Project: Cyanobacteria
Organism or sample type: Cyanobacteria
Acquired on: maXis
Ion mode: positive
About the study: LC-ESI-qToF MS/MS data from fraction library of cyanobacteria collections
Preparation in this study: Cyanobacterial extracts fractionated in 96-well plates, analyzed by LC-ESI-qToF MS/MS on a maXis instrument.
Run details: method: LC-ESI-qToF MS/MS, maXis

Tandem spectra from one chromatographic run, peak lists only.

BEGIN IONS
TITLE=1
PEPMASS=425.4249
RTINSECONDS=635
135.057 67
144.087 60
188.914 62
288.921 63
288.945 78
293.134 58
310.874 88
311.928 65
329.150 65
366.202 62
378.778 75
380.396 100
382.785 80
384.184 78
385.185 70
385.242 73
405.353 60
420.462 65
423.245 53
423.308 53
423.347 82
END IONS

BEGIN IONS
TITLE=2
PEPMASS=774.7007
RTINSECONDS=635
184.071 19
226.953 43
236.147 25
427.266 23
528.385 36
589.408 29
616.467 29
617.456 19
640.469 45
641.478 22
642.485 35
669.534 32
671.516 29
685.498 22
687.520 100
688.518 28
689.515 19
698.520 19
753.608 19
758.597 19
759.597 18
760.605 43
770.612 53
771.523 24
771.565 19
771.618 64
772.567 50
772.605 43
END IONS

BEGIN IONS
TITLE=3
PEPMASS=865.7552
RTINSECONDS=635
252.976 10
254.994 11
270.986 18
329.040 7
385.152 7
387.034 8
401.046 19
443.098 8
529.120 7
534.218 7
571.164 9
583.252 55
584.251 12
595.200 8
595.235 10
612.397 7
655.271 42
656.276 17
697.320 16
727.321 8
729.022 7
739.330 100
740.328 26
767.357 15
846.483 8
851.470 11
862.651 10
863.563 9
END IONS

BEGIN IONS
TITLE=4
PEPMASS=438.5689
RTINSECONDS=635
152.077 91
157.985 67
184.891 69
187.233 98
221.191 100
240.277 82
301.225 98
315.155 72
321.235 74
322.663 76
360.317 100
371.177 96
379.344 91
423.367 61
436.313 100
END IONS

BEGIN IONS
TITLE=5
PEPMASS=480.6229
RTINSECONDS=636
138.974 33
158.965 32
178.888 36
183.141 36
242.287 41
254.293 33
256.300 53
271.316 37
284.330 34
325.130 30
334.256 39
355.224 29
379.324 34
411.311 33
415.276 37
437.340 28
439.323 34
441.288 34
444.315 31
477.357 42
477.493 39
478.008 29
478.164 34
478.286 44
478.357 53
478.434 100
478.503 28
478.528 28
END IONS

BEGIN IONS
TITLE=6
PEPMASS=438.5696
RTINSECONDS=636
177.104 60
185.890 67
209.766 90
242.277 85
253.872 66
257.170 78
304.748 64
322.867 100
360.331 67
361.320 71
371.160 57
431.108 83
END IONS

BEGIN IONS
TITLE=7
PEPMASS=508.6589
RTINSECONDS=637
133.087 47
141.166 40
142.938 52
223.130 53
225.222 44
226.955 65
233.228 50
263.135 40
267.967 37
271.319 38
283.176 41
284.289 38
301.211 38
308.259 40
314.113 38
317.731 47
341.170 42
354.841 47
371.153 100
441.288 43
479.400 41
487.801 41
492.552 64
499.361 42
505.346 78
506.515 38
506.567 52
506.805 44
END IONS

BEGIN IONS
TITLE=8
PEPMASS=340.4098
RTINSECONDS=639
109.099 6
111.080 5
121.104 5
127.048 4
128.110 4
142.125 6
142.156 3
170.149 4
170.168 4
184.168 4
192.184 3
195.175 5
198.186 3
238.294 3
240.232 4
244.212 3
254.245 5
266.259 3
271.138 3
282.281 6
303.306 4
304.309 7
304.347 3
318.075 3
321.314 17
322.315 4
335.216 3
338.340 100
END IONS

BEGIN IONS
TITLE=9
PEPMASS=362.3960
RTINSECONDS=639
48.072 23
52.967 17
104.967 19
158.963 48
203.141 24
226.953 55
228.849 16
228.957 18
234.199 18
256.238 18
283.179 16
329.319 17
337.976 19
360.224 23
360.323 100
END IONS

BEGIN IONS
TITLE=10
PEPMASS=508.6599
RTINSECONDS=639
95.085 48
142.938 63
157.091 61
165.073 46
208.169 55
226.076 44
250.216 43
256.270 50
258.316 46
270.307 55
306.897 61
307.155 44
436.756 52
461.353 50
467.218 55
469.280 45
469.789 49
497.006 52
504.201 58
505.349 55
506.231 44
506.339 100
506.391 50
506.465 71
506.534 52
506.563 68
506.898 62
507.131 44
END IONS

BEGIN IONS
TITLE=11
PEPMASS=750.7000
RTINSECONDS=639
152.106 15
236.147 38
296.138 13
377.291 17
456.365 25
466.528 17
474.374 56
495.291 21
496.365 40
508.566 16
573.427 20
589.444 21
645.511 20
660.497 16
709.382 18
710.379 15
721.950 15
732.588 22
734.589 100
735.594 47
736.599 30
737.612 14
746.844 17
747.464 15
747.508 15
747.748 15
747.858 24
748.565 37
END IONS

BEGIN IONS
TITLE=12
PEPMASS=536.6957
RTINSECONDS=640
141.093 56
153.089 52
200.862 48
227.203 48
236.240 43
264.269 80
265.960 100
271.151 44
282.316 47
284.325 41
285.342 63
296.333 42
369.215 44
375.319 47
399.261 55
409.798 46
424.247 50
426.763 55
441.543 55
453.788 42
471.801 53
478.533 42
479.290 44
480.467 54
487.822 56
518.346 52
520.509 76
533.869 57
END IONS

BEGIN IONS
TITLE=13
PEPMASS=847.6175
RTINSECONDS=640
184.070 14
299.078 17
335.253 12
349.239 13
353.266 22
365.234 17
491.329 25
575.254 17
583.255 34
587.465 91
588.464 39
603.458 23
604.467 13
653.381 54
654.395 15
679.538 12
687.328 20
783.522 47
784.522 22
805.501 24
805.559 12
806.510 13
813.481 100
814.482 54
829.466 22
830.480 19
844.504 13
845.538 13
END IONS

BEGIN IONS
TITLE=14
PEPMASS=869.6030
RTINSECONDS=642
226.952 16
254.990 14
286.984 11
329.025 9
430.914 14
483.097 19
494.572 9
566.880 10
583.252 61
584.253 9
655.278 39
656.284 12
657.277 10
711.333 10
739.329 100
740.334 46
741.334 41
768.375 12
803.437 9
851.452 16
852.462 14
865.494 18
865.604 14
866.504 23
866.619 17
867.499 24
867.564 10
867.620 28
END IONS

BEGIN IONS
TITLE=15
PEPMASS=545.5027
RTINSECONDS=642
111.046 75
139.084 60
152.067 64
217.193 68
230.922 57
307.703 48
309.118 55
381.256 49
381.831 56
412.845 57
445.469 51
480.367 55
484.423 60
500.379 52
513.330 51
532.590 73
541.851 63
541.994 67
542.481 99
543.060 56
543.400 53
543.465 100
543.496 75
543.550 38
545.496 92
END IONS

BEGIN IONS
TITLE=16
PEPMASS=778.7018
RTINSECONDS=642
90.074 11
184.074 18
261.164 11
313.276 18
315.107 14
377.191 10
388.246 10
397.145 12
442.289 13
460.401 11
474.375 12
497.306 14
522.596 11
523.596 10
547.456 11
569.335 16
653.387 100
654.383 24
687.528 16
688.520 19
696.427 14
758.600 12
760.605 14
774.579 15
775.597 19
776.527 17
776.597 31
777.017 11
END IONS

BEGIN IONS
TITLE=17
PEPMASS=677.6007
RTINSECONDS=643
111.120 48
127.034 45
135.121 44
147.117 44
149.144 45
191.160 67
200.952 83
201.955 42
226.947 45
245.112 47
270.323 47
273.023 46
287.151 45
350.182 43
353.253 41
371.167 45
385.092 46
424.383 41
425.211 46
438.502 52
502.139 51
523.218 43
592.398 55
629.372 44
640.428 41
647.056 43
657.419 58
675.460 100
END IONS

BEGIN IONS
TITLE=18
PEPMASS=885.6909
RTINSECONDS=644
163.077 29
193.019 31
226.951 100
231.179 30
251.133 27
345.210 27
353.171 31
359.224 28
466.529 54
493.336 29
494.564 94
495.564 34
512.311 28
522.595 38
523.469 28
523.591 27
532.921 28
548.439 40
631.333 49
640.473 30
655.276 42
657.342 66
767.360 59
804.729 35
882.663 36
883.477 62
883.603 32
883.689 39
END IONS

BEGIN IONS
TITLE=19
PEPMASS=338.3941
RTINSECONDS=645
98.103 30
107.084 60
109.101 33
114.090 73
121.096 23
128.105 34
153.166 30
157.158 36
167.138 29
170.154 42
184.179 43
212.208 27
219.204 27
240.234 30
251.234 33
252.241 30
265.249 23
303.301 33
304.299 53
321.317 100
322.314 27
323.356 36
END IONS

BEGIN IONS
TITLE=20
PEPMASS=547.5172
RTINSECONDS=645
142.940 14
174.915 15
194.115 22
199.089 16
226.944 12
276.929 17
280.154 21
293.130 17
311.312 14
312.286 14
313.239 20
391.342 15
406.326 14
440.950 16
448.377 20
482.266 18
511.838 17
515.740 16
530.476 15
544.290 14
544.440 12
544.880 22
545.283 14
545.367 42
545.415 100
545.554 10
END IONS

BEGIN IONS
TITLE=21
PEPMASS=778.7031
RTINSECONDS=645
183.144 17
224.121 16
313.273 21
316.215 16
353.339 17
362.930 21
363.924 16
378.290 22
397.141 19
441.305 24
494.568 21
497.312 29
497.371 18
551.367 20
559.312 18
569.328 33
653.386 100
654.397 21
672.543 21
687.518 32
688.512 27
689.536 18
742.611 21
760.611 35
761.603 17
775.589 40
776.601 35
777.024 19
END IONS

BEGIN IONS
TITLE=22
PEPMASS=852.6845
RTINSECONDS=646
184.079 32
231.001 33
231.995 31
313.274 31
354.267 36
362.964 34
438.500 70
494.567 61
495.556 38
537.301 61
583.252 38
584.262 36
666.383 37
709.437 35
783.527 38
784.523 47
805.511 35
806.513 49
814.489 100
815.490 46
816.486 47
833.526 38
848.479 38
848.661 39
849.467 40
849.632 55
850.600 51
850.642 50
END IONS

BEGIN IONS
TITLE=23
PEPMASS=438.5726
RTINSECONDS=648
116.953 61
214.253 63
223.837 70
226.959 54
242.283 84
259.022 54
269.303 52
270.313 98
298.367 62
304.985 68
306.893 56
307.677 70
337.248 54
353.820 54
365.796 73
371.166 100
385.243 52
394.254 56
399.204 64
420.259 54
435.255 57
435.292 67
END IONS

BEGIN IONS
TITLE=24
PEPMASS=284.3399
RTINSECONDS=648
137.133 77
138.107 100
140.184 77
170.186 82
259.904 86
END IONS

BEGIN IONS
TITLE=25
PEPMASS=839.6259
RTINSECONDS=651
146.984 27
158.964 48
184.892 30
201.112 27
225.980 30
226.952 50
236.157 39
311.258 27
328.182 27
351.179 26
356.216 27
362.930 27
430.915 80
494.570 32
548.344 28
566.884 33
583.251 100
584.254 76
612.271 27
617.476 36
625.343 26
686.508 27
702.866 34
703.853 28
756.291 27
806.528 27
836.607 50
837.572 91
END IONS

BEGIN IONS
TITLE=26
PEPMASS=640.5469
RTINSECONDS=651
130.053 62
160.009 64
207.219 57
228.025 57
281.183 56
283.270 56
301.020 54
301.223 54
311.306 86
321.122 57
327.976 54
358.221 72
362.133 54
370.228 56
388.299 54
472.271 53
500.427 51
520.562 54
575.338 52
577.244 58
620.455 70
621.076 63
629.989 67
637.432 100
638.398 67
638.475 75
638.544 64
638.677 56
END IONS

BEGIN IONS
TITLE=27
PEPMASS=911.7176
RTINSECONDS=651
137.152 9
179.105 9
226.953 12
253.176 9
299.121 11
333.215 10
430.904 11
480.543 11
494.565 100
495.569 32
496.559 10
523.594 11
559.884 9
572.526 10
620.229 8
631.914 9
634.297 8
643.307 8
657.345 19
658.342 8
660.506 8
677.458 9
697.517 8
727.417 10
839.514 11
866.385 9
869.497 9
909.657 10
END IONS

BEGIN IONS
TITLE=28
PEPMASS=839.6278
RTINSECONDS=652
160.095 20
184.071 25
209.085 20
220.146 21
226.951 53
371.198 20
430.912 25
494.556 22
506.310 20
522.616 20
566.890 31
568.894 19
583.252 100
584.268 25
585.249 23
650.358 23
653.421 20
702.862 42
703.885 22
709.382 22
773.817 19
791.530 22
835.550 45
836.489 26
836.540 28
836.581 20
837.529 22
837.615 29
END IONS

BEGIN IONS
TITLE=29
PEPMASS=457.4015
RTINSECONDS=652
127.073 67
144.976 67
163.118 83
165.093 68
171.013 77
175.009 68
185.889 70
189.027 77
201.115 70
253.987 63
289.021 77
308.988 63
317.134 100
320.866 60
374.378 82
378.334 62
393.222 43
455.111 65
455.222 73
455.273 63
455.324 73
455.434 63
455.778 72
END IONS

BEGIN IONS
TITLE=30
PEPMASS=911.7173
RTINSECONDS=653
158.961 10
171.119 9
219.212 9
226.950 19
387.147 9
430.921 10
431.246 9
457.345 11
481.549 15
494.565 100
495.571 28
496.573 13
509.577 10
560.812 9
566.902 9
581.219 11
657.221 9
657.346 44
658.346 21
713.541 9
839.482 13
840.489 15
842.442 12
864.394 10
908.637 13
909.101 14
909.494 14
909.652 13
END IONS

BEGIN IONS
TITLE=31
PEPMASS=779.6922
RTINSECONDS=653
223.936 51
226.954 62
300.964 53
357.150 50
363.228 60
494.557 63
495.564 56
497.304 56
500.390 63
522.599 63
542.392 56
561.375 55
569.320 63
578.850 70
610.458 51
653.390 87
654.380 52
748.600 64
758.580 58
762.625 58
775.561 95
776.433 52
776.514 58
776.594 77
777.027 100
777.451 84
777.563 98
777.637 69
END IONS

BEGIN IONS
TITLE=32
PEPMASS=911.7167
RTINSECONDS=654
311.263 16
347.096 29
480.553 8
480.740 8
494.566 100
495.285 9
495.570 58
498.932 8
522.596 16
523.603 10
566.891 9
583.283 8
594.534 8
657.343 67
657.420 11
658.351 28
749.515 14
750.519 10
840.499 9
841.492 10
907.471 14
908.483 8
908.543 9
908.587 13
908.713 8
909.481 9
909.548 8
909.649 24
END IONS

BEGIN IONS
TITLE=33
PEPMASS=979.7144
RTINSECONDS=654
132.099 10
135.079 9
191.074 9
226.949 14
232.954 9
281.023 8
361.243 11
461.121 8
495.564 16
566.881 11
653.513 9
659.329 10
697.346 12
713.276 8
748.497 9
900.603 8
903.495 10
907.483 9
911.566 100
912.471 10
912.574 50
913.583 16
920.718 8
933.548 14
976.595 8
976.695 9
977.494 13
977.623 12
END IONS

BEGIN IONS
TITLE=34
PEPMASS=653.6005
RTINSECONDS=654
175.151 59
190.121 51
204.086 47
224.114 65
226.141 47
235.122 48
241.121 65
253.879 54
289.214 46
357.144 51
366.211 56
439.508 48
444.335 46
446.337 48
476.292 47
522.602 52
576.384 100
584.408 47
604.379 54
613.330 59
615.478 53
650.444 70
650.505 48
650.541 52
651.373 73
651.593 88
651.739 56
651.967 47
END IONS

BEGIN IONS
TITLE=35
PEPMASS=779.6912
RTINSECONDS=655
158.962 25
201.011 34
226.950 34
236.148 24
243.084 28
279.158 30
317.219 29
319.129 24
397.314 25
435.230 28
462.399 28
494.564 52
533.080 33
544.747 24
569.325 52
569.430 27
570.414 27
571.369 27
609.517 25
653.392 100
760.609 31
764.587 28
764.631 30
775.579 36
776.597 37
777.016 25
777.531 69
777.674 35
END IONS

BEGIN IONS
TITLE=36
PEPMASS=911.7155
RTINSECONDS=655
189.986 7
226.952 10
294.937 7
311.257 9
348.143 7
369.260 7
494.564 100
495.567 46
496.291 8
496.571 9
522.598 12
523.594 8
657.341 68
658.355 21
659.351 10
703.869 10
749.499 13
750.525 16
839.491 9
839.556 7
840.496 6
842.491 7
871.029 7
907.472 16
908.155 6
908.602 13
908.680 8
909.641 12
END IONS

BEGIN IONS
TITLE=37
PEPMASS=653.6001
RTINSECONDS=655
144.077 69
144.101 58
235.131 57
241.087 63
268.256 51
292.267 75
363.057 57
425.788 58
429.458 55
431.353 55
447.896 49
489.294 61
530.322 51
554.371 49
577.359 53
583.360 49
603.627 54
609.114 49
615.392 60
620.422 57
631.448 51
650.405 48
650.447 78
650.551 100
650.703 77
650.906 53
651.404 66
651.514 49
END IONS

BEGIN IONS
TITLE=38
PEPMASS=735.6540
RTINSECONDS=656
129.064 26
130.048 40
142.942 38
174.018 30
179.179 31
226.952 35
236.151 33
301.189 33
338.224 27
380.330 31
419.330 36
449.184 26
492.237 36
494.563 100
514.419 31
522.592 66
552.330 27
619.463 34
620.468 66
634.888 26
645.500 51
647.521 48
648.530 33
720.609 28
720.660 28
732.569 39
733.004 41
733.528 58
END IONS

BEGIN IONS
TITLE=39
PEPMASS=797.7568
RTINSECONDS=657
184.073 43
185.084 28
206.066 37
236.146 67
271.125 29
275.169 48
285.308 29
362.921 29
389.284 33
481.303 36
498.374 37
500.388 44
515.386 28
556.422 33
624.482 40
664.500 28
694.441 38
695.445 32
698.558 35
711.512 30
763.619 35
770.627 50
771.606 42
778.620 34
793.588 56
794.613 100
795.552 67
795.612 51
END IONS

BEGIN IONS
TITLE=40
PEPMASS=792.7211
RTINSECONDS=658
184.074 100
226.953 28
236.149 58
282.128 31
319.230 26
354.149 31
463.307 51
494.567 36
498.376 30
500.404 33
514.380 35
519.361 28
522.594 39
528.389 31
550.357 28
554.408 39
554.416 26
603.424 43
687.518 44
693.437 86
694.437 42
705.521 61
706.543 30
762.625 63
778.614 56
789.546 34
789.605 29
790.583 73
END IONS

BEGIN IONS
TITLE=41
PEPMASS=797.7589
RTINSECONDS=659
236.150 89
372.275 27
416.284 25
430.911 25
482.376 34
498.380 24
500.398 33
502.410 35
514.375 57
515.376 45
516.384 24
554.404 65
582.443 28
610.464 39
664.471 28
670.495 25
693.442 48
694.438 43
694.518 24
695.524 25
762.622 67
763.624 55
778.615 64
779.625 59
793.602 68
794.612 74
795.547 100
795.617 36
END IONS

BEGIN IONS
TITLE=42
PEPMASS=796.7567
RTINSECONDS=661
144.103 20
236.148 59
290.161 22
372.277 17
416.263 23
430.282 15
444.297 16
482.382 25
498.378 37
500.390 56
501.399 24
514.372 37
515.371 24
554.405 38
603.416 15
610.463 24
694.516 35
762.623 63
763.633 48
764.630 25
770.619 17
778.618 97
779.623 54
780.627 18
792.593 62
793.597 100
794.534 15
794.608 42
END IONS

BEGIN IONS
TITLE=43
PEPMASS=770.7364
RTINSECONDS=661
144.102 18
226.950 37
236.148 97
274.164 18
332.162 15
430.281 17
430.913 16
456.366 23
459.313 19
474.377 100
475.380 15
498.378 36
514.376 38
528.389 35
529.398 15
584.444 16
640.474 16
668.509 53
669.510 17
671.461 28
672.472 21
736.611 50
737.610 26
752.599 35
753.601 35
767.520 15
768.510 15
768.597 23
END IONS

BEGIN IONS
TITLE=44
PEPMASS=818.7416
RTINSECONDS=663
282.129 37
296.148 28
307.185 28
331.263 20
394.254 26
395.311 20
489.317 66
531.366 25
545.371 19
576.389 42
587.432 21
591.496 30
613.444 26
618.442 26
629.437 100
630.439 71
631.438 31
632.445 23
643.452 33
646.466 20
713.533 34
716.515 28
731.539 57
732.545 35
814.579 22
815.075 22
815.513 31
816.062 22
END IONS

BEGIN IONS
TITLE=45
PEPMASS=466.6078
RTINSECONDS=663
341.276 28
356.070 29
361.266 26
403.790 26
405.867 34
424.160 29
429.343 30
464.057 39
464.207 32
464.301 26
464.361 27
464.428 23
464.521 100
464.781 39
END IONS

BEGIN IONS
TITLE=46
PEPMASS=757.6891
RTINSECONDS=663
151.052 36
169.059 40
188.101 35
214.150 37
227.971 38
236.147 38
347.186 35
406.328 34
417.275 34
455.337 42
457.299 60
458.300 38
459.317 60
473.361 38
474.378 38
495.576 45
522.601 53
629.540 37
659.457 43
674.492 49
691.464 35
736.598 49
738.608 52
739.556 49
740.571 55
754.607 100
754.808 39
755.622 68
END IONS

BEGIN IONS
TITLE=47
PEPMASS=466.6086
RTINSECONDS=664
149.024 75
155.156 65
177.111 71
215.139 65
397.354 57
427.354 60
447.271 78
450.319 86
463.306 64
464.291 40
464.518 100
END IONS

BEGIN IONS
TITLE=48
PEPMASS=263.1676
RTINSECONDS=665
129.937 8
134.080 7
145.905 6
163.128 6
196.071 9
201.999 7
209.171 6
223.094 8
224.830 5
240.985 5
244.881 7
261.131 100
261.188 8
END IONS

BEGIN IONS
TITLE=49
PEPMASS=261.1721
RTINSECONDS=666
123.085 93
173.105 100
187.062 86
232.195 82
259.115 61
END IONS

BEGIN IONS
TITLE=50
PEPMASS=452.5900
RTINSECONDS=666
162.929 96
169.159 79
178.984 98
228.270 89
254.247 70
257.303 62
271.330 72
276.189 66
294.768 77
315.145 72
320.868 100
338.336 74
349.298 87
371.159 66
372.158 77
383.116 66
385.170 47
385.230 74
413.280 66
421.360 81
449.193 68
END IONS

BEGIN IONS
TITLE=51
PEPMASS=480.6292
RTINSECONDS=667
158.965 98
174.939 60
185.097 78
202.151 77
214.047 63
224.930 60
228.269 78
234.227 58
255.965 62
274.139 71
279.991 60
282.113 100
338.808 68
367.153 75
377.380 69
419.413 62
426.040 58
436.112 78
437.388 88
441.295 100
442.291 60
445.192 82
463.415 62
475.293 66
477.347 66
478.289 63
478.398 80
478.444 83
END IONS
